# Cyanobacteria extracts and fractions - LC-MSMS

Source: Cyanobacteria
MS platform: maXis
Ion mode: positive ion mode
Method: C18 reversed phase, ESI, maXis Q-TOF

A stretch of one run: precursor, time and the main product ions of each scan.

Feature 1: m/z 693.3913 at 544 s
693.392 | 100%
142.912 | 86%
691.373 | 79%
657.415 | 47%
690.365 | 44%
659.414 | 21%
82.911 | 20%
190.877 | 19%
691.506 | 18%
342.762 | 17%
537.464 | 15%
621.321 | 14%
690.511 | 14%
173.133 | 12%
191.881 | 11%
658.409 | 11%
637.423 | 11%
231.181 | 11%

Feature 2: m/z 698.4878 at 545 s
698.489 | 100%
695.393 | 4%
696.388 | 4%
190.882 | 2%
637.392 | 2%
696.459 | 2%
355.058 | 2%
641.418 | 2%
571.423 | 1%
657.411 | 1%
142.914 | 1%
577.384 | 1%
173.132 | 1%
639.387 | 1%
308.283 | 1%
128.926 | 1%
360.019 | 1%
537.461 | 1%

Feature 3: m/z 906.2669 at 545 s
355.060 | 100%
429.083 | 98%
359.019 | 57%
299.049 | 51%
239.078 | 51%
356.063 | 36%
221.066 | 34%
225.026 | 30%
430.084 | 28%
415.031 | 21%
341.005 | 19%
357.055 | 18%
281.036 | 18%
300.051 | 17%
240.080 | 16%
431.082 | 16%
149.018 | 14%
360.021 | 14%

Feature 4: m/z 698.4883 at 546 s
698.488 | 100%
173.132 | 4%
695.454 | 3%
641.394 | 2%
641.420 | 2%
359.029 | 2%
695.381 | 2%
142.911 | 2%
637.388 | 2%
80.913 | 2%
696.466 | 2%
190.879 | 2%
696.397 | 2%
638.388 | 1%
326.887 | 1%
369.781 | 1%
553.392 | 1%
571.411 | 1%

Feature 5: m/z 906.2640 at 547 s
355.061 | 100%
429.083 | 73%
359.022 | 46%
299.050 | 40%
239.078 | 40%
430.083 | 33%
221.065 | 27%
356.060 | 24%
225.025 | 24%
431.082 | 21%
357.056 | 18%
281.038 | 14%
295.090 | 12%
360.018 | 12%
300.051 | 12%
167.032 | 11%
149.021 | 10%
489.049 | 9%

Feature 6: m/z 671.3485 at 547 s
671.347 | 100%
669.337 | 36%
142.911 | 32%
635.371 | 19%
669.419 | 14%
615.577 | 13%
593.496 | 12%
591.435 | 12%
589.430 | 11%
594.513 | 11%
355.062 | 11%
126.916 | 10%
73.011 | 9%
633.350 | 8%
300.050 | 8%
669.499 | 7%
636.361 | 7%
668.320 | 7%

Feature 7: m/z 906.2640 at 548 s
355.059 | 100%
429.082 | 75%
299.049 | 59%
239.078 | 52%
359.021 | 43%
356.061 | 33%
430.081 | 29%
225.024 | 25%
341.006 | 22%
431.079 | 19%
221.068 | 18%
281.038 | 17%
357.056 | 17%
360.019 | 14%
167.035 | 14%
240.078 | 14%
284.995 | 13%
903.136 | 12%

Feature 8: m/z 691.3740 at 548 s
691.375 | 100%
142.913 | 34%
689.356 | 25%
621.353 | 17%
689.505 | 14%
653.381 | 13%
657.408 | 12%
581.325 | 9%
619.311 | 8%
525.344 | 8%
526.341 | 8%
655.406 | 8%
190.882 | 8%
620.324 | 7%
688.403 | 7%
284.800 | 5%
535.515 | 5%
173.128 | 5%

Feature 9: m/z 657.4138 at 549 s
657.414 | 100%
655.402 | 19%
142.912 | 13%
654.384 | 12%
237.065 | 3%
639.418 | 3%
414.984 | 3%
581.013 | 3%
559.453 | 3%
525.332 | 2%
519.410 | 2%
163.046 | 2%

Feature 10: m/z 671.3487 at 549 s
671.344 | 100%
669.333 | 52%
142.912 | 46%
669.412 | 18%
126.916 | 15%
356.063 | 12%
589.437 | 12%
635.376 | 10%
639.400 | 10%
82.911 | 10%
633.364 | 9%
668.400 | 9%
223.043 | 8%
184.870 | 8%
615.578 | 8%
361.017 | 7%
299.047 | 7%
595.491 | 6%

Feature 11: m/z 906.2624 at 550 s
355.061 | 100%
429.084 | 82%
239.078 | 57%
299.049 | 55%
359.017 | 52%
356.062 | 50%
225.025 | 34%
430.081 | 27%
281.036 | 26%
431.082 | 22%
149.020 | 22%
221.064 | 22%
341.010 | 19%
903.132 | 17%
357.058 | 17%
240.078 | 16%
284.995 | 15%
300.052 | 15%

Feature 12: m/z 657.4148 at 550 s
657.415 | 100%
655.397 | 18%
654.393 | 8%
142.914 | 6%
308.241 | 4%
575.453 | 3%
158.942 | 3%
196.850 | 2%
639.410 | 2%
346.776 | 2%
242.833 | 2%
280.261 | 2%
72.995 | 2%
491.302 | 2%
134.975 | 2%
145.037 | 2%
190.880 | 2%
326.257 | 2%

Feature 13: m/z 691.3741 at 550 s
691.374 | 100%
689.358 | 25%
619.314 | 18%
80.912 | 17%
689.503 | 16%
142.913 | 12%
655.388 | 11%
654.385 | 11%
190.883 | 11%
653.385 | 10%
284.797 | 9%
525.329 | 8%
621.353 | 8%
194.983 | 7%
82.910 | 7%
688.390 | 7%
582.328 | 7%
631.403 | 7%

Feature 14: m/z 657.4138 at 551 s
657.415 | 100%
655.398 | 10%
654.385 | 4%
308.249 | 2%
158.940 | 2%
237.061 | 2%
577.448 | 2%
586.360 | 2%
233.209 | 2%
298.255 | 1%
575.439 | 1%
142.911 | 1%
280.247 | 1%
520.416 | 1%
587.358 | 1%
319.106 | 1%
145.039 | 1%
238.062 | 1%

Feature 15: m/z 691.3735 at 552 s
691.377 | 100%
619.312 | 12%
689.512 | 8%
142.913 | 8%
620.319 | 7%
525.333 | 7%
689.365 | 5%
621.310 | 5%
591.430 | 5%
126.916 | 5%
80.913 | 5%
621.350 | 5%
587.407 | 4%
655.404 | 4%
650.439 | 4%
82.912 | 3%
125.908 | 3%
653.384 | 3%

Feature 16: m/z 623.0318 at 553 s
623.033 | 100%
540.004 | 75%
477.986 | 32%
621.355 | 29%
558.015 | 27%
455.983 | 18%
393.963 | 18%
475.991 | 15%
413.969 | 13%
415.968 | 12%
541.005 | 10%
331.944 | 10%
289.930 | 7%
457.979 | 6%
269.924 | 5%
351.954 | 5%
373.956 | 5%
291.927 | 5%

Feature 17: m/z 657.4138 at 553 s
657.415 | 100%
655.400 | 7%
142.912 | 2%
577.450 | 2%
237.065 | 2%
655.278 | 1%
82.913 | 1%
541.454 | 1%
519.415 | 1%
585.343 | 1%
237.094 | 1%

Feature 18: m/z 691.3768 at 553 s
691.374 | 100%
619.318 | 15%
621.350 | 12%
80.914 | 8%
142.913 | 6%
655.398 | 6%
689.503 | 5%
622.359 | 4%
689.375 | 4%
126.916 | 4%
622.310 | 4%
82.910 | 3%
620.323 | 3%
190.883 | 3%
587.420 | 3%
125.907 | 3%
553.457 | 3%
656.394 | 3%

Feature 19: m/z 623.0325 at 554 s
623.032 | 100%
540.002 | 85%
621.356 | 81%
477.985 | 29%
475.991 | 24%
558.017 | 22%
393.964 | 22%
455.983 | 17%
413.972 | 11%
415.967 | 10%
331.944 | 10%
351.949 | 9%
541.002 | 9%
457.982 | 6%
289.931 | 5%
395.958 | 4%

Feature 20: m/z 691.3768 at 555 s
691.375 | 100%
621.355 | 35%
619.315 | 22%
622.357 | 20%
689.507 | 11%
142.912 | 10%
80.913 | 9%
655.397 | 8%
190.883 | 7%
525.336 | 5%
689.380 | 5%
620.326 | 5%
553.450 | 5%
623.362 | 4%
657.417 | 4%
126.916 | 4%
591.431 | 4%
82.910 | 3%

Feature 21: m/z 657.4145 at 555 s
657.413 | 100%
655.391 | 14%
142.915 | 6%
519.417 | 4%
642.519 | 2%
284.806 | 2%
520.423 | 2%
145.034 | 2%
575.443 | 2%
356.058 | 2%
397.945 | 2%
578.486 | 2%
458.387 | 2%
211.259 | 2%

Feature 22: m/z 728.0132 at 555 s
728.013 | 100%
657.412 | 7%
725.508 | 7%
685.435 | 6%
658.424 | 5%
669.333 | 4%
173.131 | 3%
673.374 | 3%
671.350 | 3%
605.445 | 3%
603.453 | 3%
666.419 | 2%
725.326 | 2%
589.424 | 2%
687.446 | 2%
659.416 | 2%
600.504 | 2%
599.502 | 2%

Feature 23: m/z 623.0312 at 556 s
623.033 | 100%
540.003 | 85%
621.356 | 41%
558.015 | 30%
477.985 | 29%
475.990 | 18%
393.963 | 17%
455.983 | 15%
415.967 | 11%
331.942 | 11%
413.972 | 10%
351.950 | 10%
541.007 | 8%
289.927 | 5%
309.939 | 4%
353.941 | 4%
269.922 | 4%
290.912 | 4%

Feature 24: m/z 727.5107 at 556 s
727.511 | 100%
605.470 | 7%
725.330 | 4%
148.974 | 4%
685.433 | 4%
115.084 | 3%
657.410 | 3%
686.435 | 3%
223.043 | 3%
647.424 | 2%
669.337 | 2%
725.512 | 2%
606.483 | 2%
173.132 | 1%
671.332 | 1%
142.916 | 1%
667.391 | 1%
724.498 | 1%

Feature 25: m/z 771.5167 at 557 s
194.983 | 100%
771.522 | 16%
577.523 | 11%
142.913 | 8%
578.520 | 7%
691.386 | 6%
195.984 | 5%
603.547 | 5%
708.406 | 5%
579.521 | 5%
635.374 | 4%
82.910 | 4%
707.395 | 4%
196.985 | 3%
176.970 | 3%
81.034 | 3%
650.448 | 3%
671.428 | 3%

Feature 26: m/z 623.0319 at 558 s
623.031 | 100%
540.003 | 89%
477.984 | 35%
558.015 | 28%
393.961 | 19%
455.981 | 17%
475.990 | 17%
415.966 | 15%
621.356 | 14%
413.968 | 14%
331.944 | 12%
541.007 | 10%
351.948 | 8%
289.932 | 7%
353.945 | 6%
290.914 | 5%
478.988 | 5%
457.976 | 5%

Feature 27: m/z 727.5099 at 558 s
727.509 | 100%
685.432 | 5%
605.472 | 5%
725.508 | 4%
725.338 | 4%
657.412 | 3%
686.441 | 3%
148.970 | 2%
173.126 | 2%
569.492 | 2%
606.474 | 2%
115.083 | 2%
673.374 | 2%
599.505 | 2%
664.420 | 2%
603.450 | 2%
671.341 | 2%
589.447 | 1%

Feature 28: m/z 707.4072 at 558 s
707.407 | 100%
142.912 | 78%
671.431 | 44%
705.393 | 23%
672.429 | 21%
637.385 | 14%
599.373 | 14%
635.352 | 13%
636.375 | 12%
569.487 | 12%
669.331 | 11%
82.912 | 11%
551.479 | 10%
673.358 | 9%
552.477 | 8%
633.349 | 8%
671.337 | 7%
670.345 | 7%

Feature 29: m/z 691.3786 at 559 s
691.375 | 100%
655.400 | 41%
635.368 | 29%
142.913 | 19%
656.401 | 10%
689.380 | 10%
689.498 | 9%
636.370 | 9%
583.343 | 7%
158.937 | 5%
657.395 | 5%
80.914 | 5%
619.323 | 5%
653.385 | 4%
688.381 | 4%
570.494 | 4%
569.396 | 4%
652.320 | 4%

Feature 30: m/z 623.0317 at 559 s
623.031 | 100%
540.003 | 83%
477.985 | 32%
558.013 | 25%
475.990 | 19%
393.963 | 18%
455.982 | 17%
413.967 | 15%
415.967 | 13%
331.942 | 10%
351.952 | 9%
541.003 | 8%
457.982 | 7%
621.353 | 5%
289.928 | 5%
478.983 | 5%
290.916 | 5%
333.939 | 5%
